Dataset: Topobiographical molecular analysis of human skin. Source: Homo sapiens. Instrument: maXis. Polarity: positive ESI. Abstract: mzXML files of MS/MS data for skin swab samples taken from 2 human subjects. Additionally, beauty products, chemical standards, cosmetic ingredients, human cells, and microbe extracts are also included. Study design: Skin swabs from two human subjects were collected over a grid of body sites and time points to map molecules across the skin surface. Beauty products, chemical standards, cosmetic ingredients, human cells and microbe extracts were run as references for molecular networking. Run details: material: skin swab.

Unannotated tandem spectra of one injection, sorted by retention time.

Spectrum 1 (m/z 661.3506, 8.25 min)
661.3555 | 100
659.4445 | 3
581.4003 | 3
558.4066 | 2
557.3997 | 4
542.4078 | 6
541.4067 | 18
309.2820 | 2
283.1118 | 2
239.0847 | 4

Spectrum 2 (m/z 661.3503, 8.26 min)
661.3555 | 100
557.4116 | 3
543.4112 | 2
542.4118 | 7
541.4063 | 21
361.2695 | 3
311.2197 | 2
239.0846 | 6
193.0446 | 2
142.9360 | 5

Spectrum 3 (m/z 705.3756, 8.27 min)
705.3821 | 100
703.4747 | 4
603.4471 | 4
586.4335 | 10
585.4311 | 34
366.1355 | 7
365.1349 | 55
283.1100 | 4
265.1064 | 4
142.9353 | 4

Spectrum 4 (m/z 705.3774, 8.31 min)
705.3824 | 100
604.4409 | 2
586.4337 | 10
585.4315 | 23
541.4026 | 3
366.1349 | 3
365.1340 | 13
309.1294 | 3
265.1012 | 3
239.0870 | 4

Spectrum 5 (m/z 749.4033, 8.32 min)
749.4092 | 100
649.4766 | 4
648.4689 | 6
647.4711 | 5
630.4651 | 11
629.4573 | 34
309.1236 | 3
298.7368 | 4
142.9361 | 4
117.0911 | 3

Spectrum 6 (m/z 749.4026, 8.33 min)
749.4096 | 100
747.6511 | 2
746.6446 | 2
649.4744 | 4
648.4739 | 4
647.4649 | 3
630.4616 | 9
629.4585 | 26
269.7154 | 2
173.1514 | 5

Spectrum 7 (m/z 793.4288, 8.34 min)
793.4332 | 100
694.4953 | 6
693.5007 | 7
692.4957 | 10
691.4941 | 10
675.4874 | 6
674.4845 | 18
673.4854 | 45
309.2716 | 4
141.1074 | 4

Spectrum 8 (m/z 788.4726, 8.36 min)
786.6341 | 3
707.4661 | 4
705.3862 | 3
693.4963 | 11
692.4965 | 38
691.4961 | 100
688.5368 | 3
687.5524 | 5
673.4800 | 9
443.2664 | 2

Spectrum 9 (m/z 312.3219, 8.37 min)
312.3242 | 100
304.2029 | 7
288.1909 | 9
267.1540 | 14
205.1920 | 11
199.1641 | 7
163.1453 | 8
149.0589 | 14
135.1146 | 8
131.0847 | 8

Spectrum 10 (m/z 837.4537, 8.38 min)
837.4595 | 100
835.6068 | 16
749.4080 | 5
738.5200 | 5
737.5264 | 17
736.5312 | 23
735.5193 | 5
719.5098 | 7
718.5093 | 8
717.5118 | 20

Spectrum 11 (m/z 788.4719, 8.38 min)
786.6329 | 4
785.5907 | 3
771.2546 | 3
694.4948 | 4
693.4908 | 12
692.4999 | 52
691.4945 | 100
687.5504 | 3
673.4815 | 10
367.2101 | 3

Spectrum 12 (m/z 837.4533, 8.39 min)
837.4598 | 100
835.6053 | 7
834.5397 | 7
738.5374 | 6
737.5280 | 8
736.5291 | 8
718.5242 | 7
717.5118 | 36
230.1636 | 4
108.0603 | 4

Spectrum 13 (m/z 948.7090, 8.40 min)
948.7142 | 100
946.6659 | 12
945.7094 | 11
931.6890 | 10
613.4127 | 11
575.4120 | 9
561.3709 | 10
415.3041 | 11
252.1655 | 10
131.0665 | 10

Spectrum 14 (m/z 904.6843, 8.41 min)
904.6862 | 100
902.6871 | 13
887.6503 | 18
447.2370 | 8
386.9532 | 9
366.3012 | 9
215.1397 | 8
146.1033 | 8
145.0957 | 7
107.0862 | 7

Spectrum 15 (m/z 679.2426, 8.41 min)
677.4569 | 11
676.6080 | 13
665.4133 | 9
663.4118 | 9
366.1385 | 19
365.1348 | 100
338.1082 | 11
337.1006 | 66
284.2634 | 10
177.0895 | 9

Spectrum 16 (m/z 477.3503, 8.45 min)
477.3525 | 100
475.3941 | 12
475.3519 | 6
474.3582 | 7
327.2606 | 6
216.1353 | 6
206.9833 | 6
181.0201 | 6
135.1146 | 7
112.1216 | 7

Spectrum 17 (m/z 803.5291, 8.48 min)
803.5400 | 10
519.2958 | 10
490.3556 | 10
489.3513 | 19
415.2758 | 20
414.2694 | 24
413.2641 | 100
396.3290 | 9
337.0964 | 21
301.1486 | 10

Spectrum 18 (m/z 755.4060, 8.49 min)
752.5783 | 5
751.6056 | 5
751.5598 | 5
367.1448 | 10
366.1383 | 43
365.1340 | 100
337.1034 | 7
327.7570 | 5
233.1735 | 8
227.1253 | 6

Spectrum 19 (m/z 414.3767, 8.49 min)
414.3774 | 85
396.3697 | 100
395.3639 | 99
301.1406 | 55
255.2103 | 43
185.1304 | 35
161.1323 | 39
159.1145 | 84
133.1017 | 46
119.0852 | 35

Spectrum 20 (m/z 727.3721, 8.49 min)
724.5353 | 11
713.5616 | 7
711.5666 | 8
383.2345 | 8
338.1085 | 21
337.1040 | 100
214.1318 | 8
213.1090 | 6
185.0736 | 6
141.1120 | 6

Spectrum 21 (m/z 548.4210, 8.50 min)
548.4235 | 100
542.3911 | 32
540.9120 | 33
540.4105 | 50
539.9118 | 67
295.2257 | 34
233.1764 | 15
173.1529 | 30
117.0897 | 16
115.1103 | 18

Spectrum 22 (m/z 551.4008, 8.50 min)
551.4041 | 100
549.4208 | 38
548.9286 | 58
548.4231 | 54
542.8878 | 37
540.4160 | 32
539.9137 | 48
295.2249 | 40
231.1952 | 34
173.1517 | 38

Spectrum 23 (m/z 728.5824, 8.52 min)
728.5873 | 100
725.5328 | 5
713.5572 | 4
712.5599 | 9
711.5562 | 21
483.3668 | 4
453.2470 | 5
383.2390 | 6
337.1028 | 22
133.0844 | 6

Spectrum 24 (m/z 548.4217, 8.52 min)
548.4237 | 100
543.3840 | 14
542.8966 | 27
542.3866 | 32
540.9212 | 14
540.4111 | 45
539.9103 | 62
295.2235 | 20
231.1947 | 14
117.0887 | 18

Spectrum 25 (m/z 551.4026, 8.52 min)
551.4040 | 100
549.4266 | 27
548.9274 | 67
548.4202 | 29
542.8867 | 20
542.3848 | 20
540.9124 | 19
540.4126 | 25
243.1750 | 19
173.1523 | 26

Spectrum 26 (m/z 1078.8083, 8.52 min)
1078.8124 | 100
1075.7036 | 10
864.4101 | 10
749.0924 | 9
633.2215 | 10
446.4024 | 10
290.2396 | 9
261.1469 | 10
231.1991 | 9
167.1024 | 9

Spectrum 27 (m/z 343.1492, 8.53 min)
341.2618 | 12
201.1582 | 6
195.0246 | 5
164.0768 | 20
163.0745 | 100
139.1140 | 5
125.0485 | 5
106.0381 | 5
105.0346 | 14
91.0552 | 7

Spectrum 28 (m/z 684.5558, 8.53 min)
684.5600 | 100
682.5536 | 5
681.5615 | 4
670.5406 | 4
669.5331 | 5
668.5347 | 11
667.5339 | 30
366.1411 | 4
177.1092 | 7
133.0823 | 9

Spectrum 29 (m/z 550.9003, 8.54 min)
550.9020 | 100
548.9234 | 33
548.4231 | 53
542.3851 | 16
540.9175 | 12
540.4108 | 31
539.9108 | 28
233.1719 | 13
231.1900 | 16
173.1522 | 16

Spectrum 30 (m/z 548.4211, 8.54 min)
548.4213 | 71
542.8918 | 20
542.3884 | 28
540.9120 | 27
540.4129 | 58
539.9102 | 100
299.2367 | 14
173.1520 | 36
117.0898 | 14
115.1100 | 15

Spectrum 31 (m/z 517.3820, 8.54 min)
517.3839 | 100
515.3617 | 8
514.4108 | 8
313.2888 | 6
308.8741 | 7
261.1443 | 18
177.0859 | 13
135.1192 | 6
109.0628 | 6
97.0666 | 6

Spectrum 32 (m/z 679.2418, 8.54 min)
677.4608 | 21
676.6074 | 10
676.4592 | 7
667.5377 | 8
366.1366 | 32
365.1339 | 100
339.1114 | 7
337.1027 | 51
284.2683 | 10
283.2614 | 13

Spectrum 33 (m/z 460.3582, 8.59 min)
460.3598 | 5
423.3243 | 6
348.1742 | 5
347.1788 | 6
328.2603 | 5
327.2501 | 60
300.2217 | 18
299.2210 | 100
127.1103 | 8
120.0898 | 5

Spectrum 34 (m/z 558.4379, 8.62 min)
558.4403 | 100
556.4594 | 17
523.4188 | 14
283.2108 | 9
227.1333 | 8
219.1388 | 8
196.1260 | 8
175.1280 | 8
139.0391 | 8
111.1198 | 8

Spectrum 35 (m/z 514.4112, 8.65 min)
514.4119 | 100
512.3967 | 23
377.1960 | 23
239.1690 | 23
209.1197 | 23
193.1192 | 19
177.0915 | 24
175.1199 | 11
173.0790 | 11
133.1046 | 13

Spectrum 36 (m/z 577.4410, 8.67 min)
577.4447 | 100
575.4172 | 15
571.9092 | 16
571.4111 | 20
569.4377 | 28
568.9329 | 51
337.1017 | 14
328.2601 | 12
227.1964 | 18
115.1096 | 18

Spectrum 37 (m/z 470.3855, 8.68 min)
470.3900 | 100
450.4569 | 16
449.3099 | 16
438.3711 | 15
437.3615 | 26
250.2495 | 18
242.2070 | 15
209.1858 | 15
181.1591 | 15
173.0685 | 15

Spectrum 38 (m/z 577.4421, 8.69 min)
577.4471 | 100
571.9153 | 11
569.9388 | 11
569.4301 | 31
568.9314 | 45
233.1722 | 11
231.1915 | 8
173.1521 | 32
117.0914 | 13
115.1097 | 9

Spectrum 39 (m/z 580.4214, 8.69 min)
580.4263 | 100
578.4476 | 32
577.9434 | 95
577.4451 | 64
571.4162 | 38
569.9391 | 26
569.4330 | 43
568.9313 | 20
173.1509 | 30
117.0882 | 14

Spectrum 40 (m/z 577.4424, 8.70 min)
577.4448 | 100
571.9109 | 5
571.4101 | 10
569.9338 | 11
569.4344 | 18
568.9316 | 32
233.1718 | 5
231.1942 | 5
173.1510 | 13
115.1107 | 5

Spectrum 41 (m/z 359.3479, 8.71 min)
184.8762 | 2
179.0540 | 2
164.0760 | 15
163.0741 | 100
149.0182 | 2
135.1076 | 2
133.0656 | 2
107.9672 | 3
105.0327 | 41
94.0677 | 4

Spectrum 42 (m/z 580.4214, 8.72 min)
580.4253 | 100
578.4461 | 22
577.9474 | 82
577.4468 | 66
571.9111 | 16
571.4075 | 25
569.4330 | 29
568.9332 | 18
231.1925 | 20
173.1518 | 25

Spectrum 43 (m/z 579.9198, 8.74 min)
579.9248 | 100
577.9485 | 58
577.4476 | 79
571.4117 | 15
569.9379 | 17
569.4354 | 32
568.9328 | 36
269.7202 | 10
231.1953 | 13
173.1521 | 29

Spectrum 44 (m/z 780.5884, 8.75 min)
780.5914 | 32
778.6765 | 5
777.6316 | 6
481.2768 | 6
366.1376 | 15
365.1355 | 100
284.2667 | 5
233.1740 | 5
173.1519 | 11
115.1110 | 6

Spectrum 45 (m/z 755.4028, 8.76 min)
752.6076 | 12
751.5928 | 10
747.5537 | 8
441.2885 | 9
366.1401 | 8
338.1073 | 20
337.1032 | 100
197.1350 | 9
147.0806 | 8
133.0977 | 10

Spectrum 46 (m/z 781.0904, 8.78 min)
781.0928 | 21
779.5178 | 4
778.6746 | 5
367.1375 | 4
366.1380 | 21
365.1341 | 100
337.1032 | 4
283.2635 | 9
175.1313 | 4
173.1522 | 7

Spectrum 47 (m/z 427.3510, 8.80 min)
427.3521 | 65
425.2893 | 23
413.3534 | 11
410.3497 | 26
409.3455 | 100
407.3269 | 11
271.2018 | 11
196.1257 | 13
173.0959 | 10
170.1074 | 14

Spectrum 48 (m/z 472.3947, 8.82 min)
457.3646 | 6
437.3585 | 9
316.1794 | 8
315.1722 | 19
245.2208 | 6
193.0226 | 6
191.0718 | 7
175.0136 | 100
129.0101 | 7
95.0479 | 7

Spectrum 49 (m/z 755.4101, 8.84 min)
753.5668 | 6
753.5104 | 6
752.5767 | 12
503.2968 | 6
365.1357 | 19
345.2359 | 6
339.1107 | 8
338.1068 | 19
337.1041 | 100
141.1109 | 6

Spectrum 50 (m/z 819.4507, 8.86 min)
817.5881 | 3
817.5353 | 5
505.3799 | 7
477.3042 | 4
366.1366 | 26
365.1345 | 100
173.1576 | 4
149.0572 | 3
141.1617 | 3
97.0608 | 4

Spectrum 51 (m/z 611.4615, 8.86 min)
609.4443 | 5
608.9401 | 7
425.3696 | 10
424.3633 | 34
423.3596 | 100
243.1723 | 8
173.1505 | 10
147.1144 | 8
119.0862 | 5
115.1113 | 8

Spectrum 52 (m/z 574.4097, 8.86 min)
574.4172 | 100
572.4001 | 36
537.4354 | 28
337.1106 | 30
317.1718 | 76
295.2181 | 37
277.2127 | 30
232.1556 | 28
227.1968 | 59
167.1078 | 32

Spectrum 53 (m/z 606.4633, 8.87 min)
606.4662 | 100
600.4330 | 9
599.4558 | 9
598.4557 | 19
597.9523 | 35
423.3609 | 14
174.1562 | 8
173.1530 | 7
117.0883 | 6
115.1098 | 8

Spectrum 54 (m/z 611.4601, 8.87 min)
609.4401 | 14
608.9457 | 7
577.4515 | 7
424.3639 | 30
423.3615 | 100
295.2232 | 7
277.2128 | 13
214.1536 | 12
185.1324 | 8
173.1529 | 11

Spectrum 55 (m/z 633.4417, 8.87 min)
633.4454 | 100
631.4591 | 19
430.3809 | 12
423.3650 | 15
411.3622 | 13
395.3586 | 14
365.1344 | 14
327.0484 | 12
320.8898 | 12
283.2600 | 24

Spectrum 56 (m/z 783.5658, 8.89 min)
783.5684 | 71
781.5959 | 32
781.0948 | 63
780.5940 | 52
366.1375 | 20
365.1343 | 100
337.1001 | 8
233.1775 | 9
173.1527 | 12
115.1103 | 17

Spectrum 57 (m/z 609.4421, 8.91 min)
609.4466 | 100
607.4698 | 31
606.9691 | 65
606.4659 | 73
600.4329 | 11
598.4540 | 22
597.9512 | 18
233.1741 | 10
231.1932 | 9
173.1525 | 14

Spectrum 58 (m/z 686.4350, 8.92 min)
686.4402 | 100
665.4681 | 34
498.3088 | 20
492.8825 | 19
403.2375 | 27
382.2084 | 20
269.1065 | 24
234.1440 | 23
215.1398 | 19
107.0849 | 24

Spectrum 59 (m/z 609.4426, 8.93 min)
609.4471 | 100
607.4702 | 37
606.9688 | 71
606.4656 | 53
600.9309 | 8
598.9550 | 9
598.4545 | 16
597.9487 | 20
173.1513 | 19
115.1104 | 9

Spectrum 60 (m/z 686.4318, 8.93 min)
686.4399 | 100
683.4800 | 21
682.5618 | 15
665.4913 | 18
665.4470 | 18
653.5421 | 16
340.2670 | 17
309.2763 | 17
285.7324 | 15
141.1145 | 15
